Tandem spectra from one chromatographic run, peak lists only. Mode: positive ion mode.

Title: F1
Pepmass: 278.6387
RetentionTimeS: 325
mz_array: [184.072, 240.099, 125.000, 216.979, 181.024, 104.107, 149.014, 190.961, 241.101, 228.982, 198.964, 224.100, 166.060, 167.020, 185.074, 136.930, 150.037, 112.987]
intensity_array: [1000, 708, 395, 305, 146, 132, 115, 80, 79, 77, 74, 60, 57, 54, 53, 52, 52, 49]

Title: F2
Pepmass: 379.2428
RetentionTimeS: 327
mz_array: [379.243, 184.071, 377.235, 168.057, 331.195, 110.072, 195.102, 135.118, 107.048, 135.075, 105.066, 276.165, 230.170, 377.181, 334.174, 222.081, 149.130, 178.126]
intensity_array: [1000, 126, 99, 91, 66, 65, 65, 64, 60, 56, 54, 52, 50, 48, 47, 46, 46, 46]

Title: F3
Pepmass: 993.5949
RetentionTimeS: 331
mz_array: [518.322, 184.073, 519.326, 104.107, 500.310, 520.328, 540.304, 542.321, 481.234, 185.079, 541.308]
intensity_array: [1000, 416, 314, 162, 65, 59, 51, 44, 28, 27, 26]

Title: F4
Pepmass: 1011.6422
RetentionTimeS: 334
mz_array: [494.323, 518.322, 184.073, 104.106, 495.327, 519.330, 516.305, 1011.645, 540.308, 496.334, 457.232, 476.313, 500.309, 494.220, 517.310, 481.238, 520.337, 185.075]
intensity_array: [1000, 906, 664, 354, 296, 286, 160, 115, 94, 80, 63, 60, 59, 55, 54, 43, 42, 34]

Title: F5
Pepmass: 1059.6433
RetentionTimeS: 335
mz_array: [518.320, 542.323, 184.073, 540.305, 104.107, 519.322, 481.236, 516.303, 543.328, 541.319, 564.305, 494.327, 457.233, 505.242, 482.230, 500.313, 185.076, 517.298]
intensity_array: [1000, 747, 553, 503, 426, 307, 211, 203, 178, 166, 116, 97, 87, 65, 64, 61, 57, 56]

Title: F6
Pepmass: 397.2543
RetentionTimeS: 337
mz_array: [397.255, 379.244, 347.221, 184.073, 209.111, 395.230, 380.248, 209.088, 348.222, 171.078, 147.068, 193.108, 329.214, 107.082, 169.106, 143.087, 215.111, 177.125]
intensity_array: [1000, 278, 217, 122, 104, 76, 62, 53, 48, 44, 38, 35, 35, 34, 32, 31, 30, 28]

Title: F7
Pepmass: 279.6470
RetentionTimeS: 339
mz_array: [184.073, 240.098, 124.998, 216.980, 181.024, 228.979, 149.016, 104.108, 241.106, 190.965, 180.957, 185.076, 167.026, 198.967, 172.953, 246.994, 189.043, 150.039]
intensity_array: [1000, 641, 222, 219, 144, 131, 121, 120, 92, 83, 76, 72, 58, 51, 50, 48, 44, 44]

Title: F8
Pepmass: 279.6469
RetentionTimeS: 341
mz_array: [184.073, 240.099, 124.999, 216.977, 181.027, 228.980, 190.964, 104.107, 246.989, 167.027, 247.180, 172.954, 224.106, 241.107, 240.056, 198.956, 185.077, 145.100]
intensity_array: [1000, 626, 303, 272, 251, 231, 157, 139, 113, 104, 98, 97, 85, 78, 74, 68, 67, 65]

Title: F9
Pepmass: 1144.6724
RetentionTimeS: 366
mz_array: [522.354, 523.356, 184.073, 104.107, 339.290, 544.330, 524.301, 524.361, 504.348, 520.338, 419.256]
intensity_array: [1000, 292, 213, 88, 51, 51, 51, 44, 25, 24, 23]

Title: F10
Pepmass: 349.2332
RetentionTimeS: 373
mz_array: [349.236, 347.219, 209.116, 185.086, 109.060, 133.066, 145.094, 308.243, 244.952, 119.082, 196.099, 153.078, 145.065, 240.257, 199.107, 179.094, 214.084, 227.180]
intensity_array: [1000, 97, 96, 59, 57, 57, 57, 53, 51, 44, 43, 42, 40, 40, 39, 38, 38, 38]

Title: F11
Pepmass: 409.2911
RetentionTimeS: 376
mz_array: [409.288, 184.071, 407.279, 190.962, 295.143, 340.228, 209.111, 185.080, 303.192, 348.234, 359.243, 361.222, 121.062, 288.192, 376.188, 365.291, 294.202, 367.252]
intensity_array: [1000, 896, 253, 125, 110, 86, 81, 78, 74, 72, 71, 70, 65, 63, 63, 62, 61, 61]

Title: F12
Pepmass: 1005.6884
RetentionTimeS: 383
mz_array: [524.368, 525.372, 184.073, 104.107, 526.375, 506.357]
intensity_array: [1000, 283, 223, 78, 53, 49]

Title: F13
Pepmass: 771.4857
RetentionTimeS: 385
mz_array: [771.486]
intensity_array: [1000]

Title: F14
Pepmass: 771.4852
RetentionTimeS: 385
mz_array: [771.486]
intensity_array: [1000]

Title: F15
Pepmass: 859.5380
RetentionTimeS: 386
mz_array: [859.539, 184.072]
intensity_array: [1000, 6]

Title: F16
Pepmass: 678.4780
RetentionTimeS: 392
mz_array: [184.073, 291.230, 247.205, 133.086, 177.112, 165.093, 209.117, 147.081, 121.064, 292.231, 149.095, 248.207, 678.482, 661.451, 135.080, 191.107, 221.141, 335.254]
intensity_array: [1000, 912, 776, 455, 425, 251, 237, 208, 208, 173, 164, 135, 134, 129, 128, 110, 90, 74]

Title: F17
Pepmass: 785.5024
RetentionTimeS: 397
mz_array: [785.503, 184.073, 403.280, 404.287, 185.075, 341.298]
intensity_array: [1000, 165, 22, 9, 7, 5]

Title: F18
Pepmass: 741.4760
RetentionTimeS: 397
mz_array: [741.476, 184.073, 363.250, 379.245, 399.216]
intensity_array: [1000, 24, 11, 9, 9]

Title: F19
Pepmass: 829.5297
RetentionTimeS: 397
mz_array: [829.529, 184.073, 341.304, 133.084]
intensity_array: [1000, 74, 8, 5]

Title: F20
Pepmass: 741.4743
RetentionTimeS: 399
mz_array: [741.474, 184.072, 379.242, 399.211]
intensity_array: [1000, 16, 6, 6]

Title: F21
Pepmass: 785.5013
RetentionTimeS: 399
mz_array: [785.502, 184.073, 433.286, 185.078, 399.214]
intensity_array: [1000, 142, 6, 6, 5]

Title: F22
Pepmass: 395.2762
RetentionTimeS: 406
mz_array: [395.272, 184.068, 181.107, 147.080, 176.152, 393.258, 175.153, 363.254, 152.107, 185.072, 280.165, 295.317, 163.068, 329.196, 153.118, 125.001, 188.039]
intensity_array: [1000, 125, 45, 41, 36, 36, 33, 32, 31, 30, 27, 27, 27, 27, 26, 26, 26]

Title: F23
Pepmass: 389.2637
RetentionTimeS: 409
mz_array: [389.259, 184.073, 387.282, 387.243, 244.183, 328.077, 99.079, 119.089, 107.060, 374.239, 167.083, 225.045, 123.084, 163.097, 337.218, 187.098, 188.051, 221.124]
intensity_array: [1000, 263, 219, 206, 85, 77, 62, 61, 59, 58, 57, 54, 53, 53, 53, 52, 52, 51]

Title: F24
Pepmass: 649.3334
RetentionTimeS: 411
mz_array: [184.074, 283.020, 649.333, 367.315, 469.264, 265.009, 511.395, 487.283, 176.992, 203.047, 368.323, 284.025, 470.268, 195.006, 189.110, 357.047, 189.164, 407.303]
intensity_array: [1000, 400, 254, 182, 180, 139, 122, 106, 96, 83, 80, 61, 53, 52, 51, 45, 44, 39]

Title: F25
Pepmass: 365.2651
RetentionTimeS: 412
mz_array: [365.265, 363.248, 319.264, 95.082, 126.131, 277.217, 153.134, 331.229, 215.169, 344.057, 183.116, 123.051, 191.113, 326.959]
intensity_array: [1000, 322, 102, 100, 74, 72, 63, 63, 59, 59, 58, 55, 55, 55]

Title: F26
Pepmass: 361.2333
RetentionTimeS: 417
mz_array: [361.236, 317.184, 335.183, 359.371, 251.229, 145.104, 148.055, 359.241, 171.111, 184.123, 239.997, 159.119, 122.091, 149.088]
intensity_array: [1000, 122, 84, 69, 63, 59, 55, 52, 51, 51, 50, 46, 43, 40]

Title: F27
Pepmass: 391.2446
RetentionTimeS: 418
mz_array: [391.245, 389.260, 349.195, 184.074, 121.104, 347.196, 331.221, 136.934, 160.076, 155.012, 132.096, 350.199, 213.137, 389.193, 317.101]
intensity_array: [1000, 336, 271, 153, 108, 86, 76, 76, 65, 61, 60, 57, 56, 53, 50]

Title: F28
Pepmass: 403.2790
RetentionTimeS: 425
mz_array: [184.073, 176.152, 140.078, 251.000, 317.097, 401.250, 163.104, 277.086, 213.157, 355.269, 364.155, 189.139, 206.161, 369.176]
intensity_array: [1000, 128, 123, 122, 122, 119, 112, 112, 111, 109, 109, 106, 105, 105]

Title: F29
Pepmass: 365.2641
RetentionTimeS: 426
mz_array: [365.264, 363.254, 209.113, 333.240, 363.197, 184.071, 107.081]
intensity_array: [1000, 65, 21, 13, 9, 6, 5]

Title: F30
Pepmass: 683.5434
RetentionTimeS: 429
mz_array: [681.453, 353.266, 184.073, 221.114, 365.262, 354.269, 351.249, 681.304, 355.224, 503.385, 185.076, 186.080, 503.362, 331.217, 177.124, 222.114]
intensity_array: [1000, 622, 369, 128, 119, 118, 64, 38, 35, 35, 29, 28, 28, 27, 24, 22]

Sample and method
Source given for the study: animalia
Instrument: maXis
Preparation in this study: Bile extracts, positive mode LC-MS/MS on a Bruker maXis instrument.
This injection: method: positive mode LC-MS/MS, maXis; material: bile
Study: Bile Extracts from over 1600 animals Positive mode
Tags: Bile Acids, Animals, Bile Salts
